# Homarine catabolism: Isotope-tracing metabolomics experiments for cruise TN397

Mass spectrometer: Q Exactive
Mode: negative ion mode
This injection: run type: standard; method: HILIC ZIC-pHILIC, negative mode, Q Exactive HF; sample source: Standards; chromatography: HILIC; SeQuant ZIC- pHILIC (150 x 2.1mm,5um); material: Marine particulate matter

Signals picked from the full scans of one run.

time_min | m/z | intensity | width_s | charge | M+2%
23.87 | 176.0573 | 9.1e4 | 36 | - | -
23.90 | 208.9497 | 5.8e4 | 21 | - | -
23.92 | 91.0390 | 8.4e4 | 56 | - | -
23.92 | 228.0700 | 7.2e4 | 8 | - | -
23.92 | 90.0185 | 6.5e4 | 16 | - | -
23.92 | 97.0114 | 5.1e4 | 8 | - | -
23.93 | 181.0615 | 4.6e4 | 5 | - | -
23.95 | 222.9298 | 7.9e4 | 21 | - | -
23.95 | 153.0411 | 6.7e4 | 19 | - | -
23.97 | 63.9613 | 8.8e4 | 17 | - | -
23.97 | 144.9911 | 7.9e4 | 21 | - | -
23.97 | 103.0027 | 7.5e4 | 6 | - | -
23.97 | 151.0142 | 4.9e4 | 20 | - | -
23.98 | 112.0269 | 6.8e4 | 9 | - | -
23.98 | 117.9277 | 6.1e4 | 14 | - | -
23.98 | 159.0404 | 5.8e4 | 7 | - | -
23.98 | 148.0145 | 4.5e4 | 10 | - | -
24.03 | 101.0598 | 3.3e5 | 149 | - | -
24.03 | 135.0191 | 2.5e5 | 48 | - | -
24.03 | 157.0115 | 6.3e4 | 5 | - | -
24.03 | 244.0841 | 5.9e4 | 10 | - | -
24.03 | 126.0664 | 5.5e4 | 26 | - | -
24.03 | 107.0115 | 5.4e4 | 7 | - | -
24.03 | 246.1000 | 4.5e4 | 8 | - | -
24.04 | 61.0011 | 3.6e5 | 5 | - | -
24.06 | 151.0254 | 6.5e4 | 18 | - | -
24.06 | 163.0257 | 5.2e4 | 8 | - | -
24.06 | 178.0253 | 4.9e4 | 17 | - | -
24.06 | 192.0523 | 4.8e4 | 6 | - | -
24.06 | 151.0697 | 4.6e4 | 5 | - | -
24.06 | 92.9663 | 4.2e4 | 10 | - | -
24.07 | 75.0188 | 8.2e4 | 19 | - | -
24.07 | 109.0227 | 7.7e4 | 60 | - | -
24.07 | 78.9177 | 7.3e4 | 22 | - | -
24.07 | 206.0569 | 5.8e4 | 13 | - | -
24.07 | 235.0837 | 5.0e4 | 9 | - | -
24.07 | 115.0043 | 5.0e4 | 5 | - | -
24.07 | 99.9247 | 4.3e4 | 24 | - | -
24.07 | 153.0492 | 4.3e4 | 9 | - | -
24.10 | 63.9995 | 9.8e4 | 49 | - | -
24.10 | 63.9614 | 7.1e4 | 12 | - | -
24.10 | 208.9498 | 5.8e4 | 10 | - | -
24.10 | 114.0380 | 5.3e4 | 41 | - | -
24.10 | 203.0935 | 5.0e4 | 7 | - | -
24.10 | 157.0863 | 4.2e4 | 10 | - | -
24.12 | 106.0159 | 8.4e4 | 8 | - | -
24.12 | 61.0052 | 6.5e4 | 9 | - | -
24.12 | 165.0662 | 5.2e4 | 49 | - | -
24.12 | 219.0523 | 4.9e4 | 13 | - | -
24.14 | 100.0030 | 4.0e5 | 57 | - | -
24.14 | 112.9983 | 1.6e5 | 94 | - | -
24.14 | 124.0143 | 1.5e5 | 83 | - | -
24.14 | 90.0185 | 1.1e5 | 7 | - | -
24.14 | 131.0455 | 6.4e4 | 13 | - | -
24.14 | 144.0195 | 6.1e4 | 12 | - | -
24.14 | 192.0411 | 6.1e4 | 35 | - | -
24.14 | 225.0629 | 5.5e4 | 18 | - | -
24.14 | 130.0501 | 4.7e4 | 9 | - | -
24.14 | 118.0136 | 4.4e4 | 10 | - | -
24.15 | 214.0811 | 9.5e4 | 20 | - | -
24.15 | 61.0086 | 7.7e4 | 49 | - | -
24.15 | 171.0405 | 6.1e4 | 11 | - | -
24.15 | 169.0249 | 4.8e4 | 12 | - | -
24.17 | 115.0503 | 1.6e5 | 83 | - | -
24.17 | 228.0698 | 4.4e4 | 13 | - | -
24.18 | 198.0783 | 6.7e4 | 6 | - | -
24.18 | 104.0343 | 5.7e4 | 13 | - | -
24.18 | 118.9653 | 4.3e4 | 5 | - | -
24.20 | 99.0440 | 6.3e4 | 36 | - | -
24.20 | 283.2647 | 6.1e4 | 5 | - | -
24.20 | 95.0321 | 5.3e4 | 9 | - | -
24.20 | 121.0591 | 4.9e4 | 16 | - | -
24.20 | 183.0407 | 4.3e4 | 11 | - | -
24.20 | 226.0735 | 4.2e4 | 11 | - | -
24.21 | 142.0502 | 4.2e4 | 11 | - | -
24.23 | 184.0624 | 4.6e4 | 6 | - | -
24.23 | 101.9822 | 4.5e4 | 14 | - | -
24.24 | 199.0622 | 6.2e4 | 25 | - | -
24.24 | 125.0540 | 5.6e4 | 13 | - | -
24.24 | 162.0779 | 5.6e4 | 20 | - | -
24.24 | 164.0652 | 4.6e4 | 7 | - | -
24.26 | 112.9846 | 3.8e5 | 59 | - | -
24.26 | 84.0273 | 2.8e5 | 92 | - | -
24.26 | 135.9443 | 8.7e4 | 48 | - | -
24.26 | 153.0411 | 7.3e4 | 14 | - | -
24.26 | 208.0726 | 6.8e4 | 30 | - | -
24.26 | 106.0159 | 6.0e4 | 6 | - | -
24.26 | 108.0081 | 5.6e4 | 7 | - | -
24.26 | 220.0840 | 4.7e4 | 7 | - | -
24.27 | 61.9982 | 9.6e4 | 16 | - | -
24.27 | 222.9298 | 6.4e4 | 23 | - | -
24.27 | 138.9135 | 4.7e4 | 22 | - | -
24.29 | 115.0026 | 4.1e4 | 6 | - | -
24.31 | 204.0525 | 5.0e4 | 8 | - | -
24.32 | 213.0736 | 6.7e4 | 7 | - | -
24.32 | 161.0349 | 5.7e4 | 6 | - | -
24.32 | 74.0192 | 5.5e4 | 6 | - | -
24.32 | 174.9406 | 5.5e4 | 15 | - | -
24.34 | 61.0043 | 9.0e4 | 10 | - | -
24.35 | 81.0083 | 4.9e4 | 11 | - | -
24.38 | 145.0247 | 4.6e4 | 11 | - | -
24.40 | 159.0404 | 8.9e4 | 11 | - | -
24.40 | 106.0159 | 7.7e4 | 15 | - | -
24.40 | 131.0453 | 6.9e4 | 36 | - | -
24.40 | 220.0839 | 6.7e4 | 6 | - | -
24.40 | 165.0663 | 5.2e4 | 6 | - | -
24.41 | 134.9810 | 1.9e5 | 15 | - | -
24.41 | 61.0169 | 1.2e5 | 64 | - | -
24.41 | 119.0606 | 6.3e4 | 14 | - | -
24.41 | 83.0127 | 4.2e4 | 5 | - | -
24.43 | 230.0684 | 6.7e4 | 31 | - | -
24.43 | 185.0465 | 6.3e4 | 25 | - | -
24.43 | 178.0252 | 5.8e4 | 22 | - | -
24.43 | 142.0138 | 4.4e4 | 19 | - | -
24.44 | 96.0193 | 1.7e5 | 88 | - | -
24.44 | 77.0134 | 8.9e4 | 18 | - | -
24.44 | 80.0131 | 8.4e4 | 51 | - | -
24.44 | 157.0611 | 7.5e4 | 48 | - | -
24.44 | 148.0145 | 5.7e4 | 8 | - | -
24.44 | 191.0935 | 5.5e4 | 17 | - | -
24.46 | 97.0033 | 2.9e5 | 80 | - | -
24.46 | 110.0370 | 6.6e4 | 18 | - | -
24.46 | 162.0779 | 4.1e4 | 15 | - | -
24.47 | 127.0504 | 4.4e5 | 88 | - | -
24.47 | 112.0394 | 3.2e5 | 93 | - | -
24.47 | 133.0592 | 7.7e4 | 28 | - | -
24.47 | 169.0613 | 7.6e4 | 49 | - | -
24.47 | 128.0092 | 6.8e4 | 23 | - | -
24.47 | 148.0621 | 5.4e4 | 5 | - | -
24.47 | 142.0501 | 5.3e4 | 14 | - | -
24.49 | 61.9982 | 1.2e5 | 10 | - | -
24.49 | 100.0223 | 7.1e4 | 5 | - | -
24.49 | 157.0248 | 5.1e4 | 13 | - | -
24.50 | 135.0191 | 2.8e5 | 44 | - | -
24.50 | 213.0737 | 8.0e4 | 10 | - | -
24.50 | 215.0573 | 5.8e4 | 12 | - | -
24.50 | 144.9910 | 5.6e4 | 27 | - | -
24.50 | 228.0699 | 5.5e4 | 16 | - | -
24.50 | 117.9277 | 5.4e4 | 20 | - | -
24.50 | 123.9723 | 5.3e4 | 15 | - | -
24.50 | 95.9791 | 5.1e4 | 7 | - | -
24.50 | 103.0291 | 5.0e4 | 19 | - | -
24.52 | 139.0505 | 4.7e5 | 92 | - | -
24.52 | 61.0013 | 3.1e5 | 8 | - | -
24.52 | 198.0518 | 7.7e4 | 28 | - | -
24.52 | 153.0410 | 7.3e4 | 12 | - | -
24.52 | 130.0500 | 5.5e4 | 23 | - | -
24.52 | 208.0726 | 5.5e4 | 16 | - | -
24.52 | 164.0654 | 5.2e4 | 19 | - | -
24.53 | 140.0345 | 9.1e4 | 50 | - | -
24.55 | 112.9846 | 4.8e5 | 18 | - | -
24.55 | 61.0270 | 1.1e5 | 38 | - | -
24.56 | 129.0548 | 1.6e5 | 63 | - | -
24.56 | 125.0711 | 8.1e4 | 83 | - | -
24.56 | 136.0396 | 4.5e4 | 9 | - | -
24.58 | 126.0381 | 8.4e4 | 66 | - | -
24.58 | 112.0223 | 6.4e4 | 36 | - | -
24.60 | 100.0030 | 4.8e5 | 30 | - | -
24.60 | 115.0139 | 2.8e5 | 76 | - | -
24.60 | 98.0430 | 7.3e4 | 33 | - | -
24.60 | 208.9497 | 7.2e4 | 7 | - | -
24.60 | 70.0287 | 4.7e4 | 10 | - | -
24.60 | 126.0551 | 4.1e4 | 10 | - | -
24.61 | 94.0288 | 4.7e5 | 100 | - | -
24.61 | 112.0142 | 1.3e5 | 37 | - | -
24.61 | 97.0284 | 6.6e4 | 22 | - | -
24.61 | 101.9822 | 5.3e4 | 18 | - | -
24.63 | 228.0891 | 6.0e4 | 6 | - | -
24.63 | 143.0355 | 5.6e4 | 9 | - | -
24.63 | 206.0568 | 5.4e4 | 15 | - | -
24.64 | 150.0301 | 4.3e5 | 92 | - | -
24.64 | 94.0036 | 3.8e5 | 93 | - | -
24.64 | 67.0290 | 3.7e5 | 99 | - | -
24.64 | 109.0033 | 1.9e5 | 31 | - | -
24.64 | 79.0290 | 1.7e5 | 37 | - | -
24.64 | 167.0456 | 1.4e5 | 76 | - | -
24.64 | 84.9896 | 6.1e4 | 33 | - | -
24.67 | 102.0186 | 2.8e5 | 72 | - | -
24.67 | 235.0836 | 5.6e4 | 15 | - | -
24.67 | 234.0634 | 4.0e4 | 5 | - | -
24.69 | 123.0554 | 4.4e5 | 46 | - | -
24.69 | 112.0030 | 2.3e5 | 75 | - | -
24.69 | 61.0045 | 1.1e5 | 16 | - | -
24.69 | 84.0444 | 7.6e4 | 13 | - | -
24.69 | 156.9425 | 6.9e4 | 42 | - | -
24.69 | 248.0792 | 5.4e4 | 14 | - | -
24.70 | 101.0346 | 3.1e5 | 90 | - | -
24.70 | 153.0298 | 2.3e5 | 63 | - | -
24.70 | 106.0161 | 9.9e4 | 12 | - | -
24.70 | 244.0841 | 6.9e4 | 12 | - | -
24.70 | 179.0457 | 5.6e4 | 22 | - | -
24.70 | 157.0115 | 5.5e4 | 5 | - | -
24.70 | 183.0519 | 5.1e4 | 12 | - | -
24.72 | 213.0737 | 7.3e4 | 4 | - | -
24.73 | 120.0194 | 3.7e5 | 92 | - | -
24.73 | 220.0839 | 5.9e4 | 7 | - | -
24.73 | 119.0605 | 5.3e4 | 16 | - | -
24.73 | 124.0224 | 5.2e4 | 7 | - | -
24.73 | 210.0519 | 5.0e4 | 18 | - | -
24.75 | 77.0134 | 9.9e4 | 13 | - | -
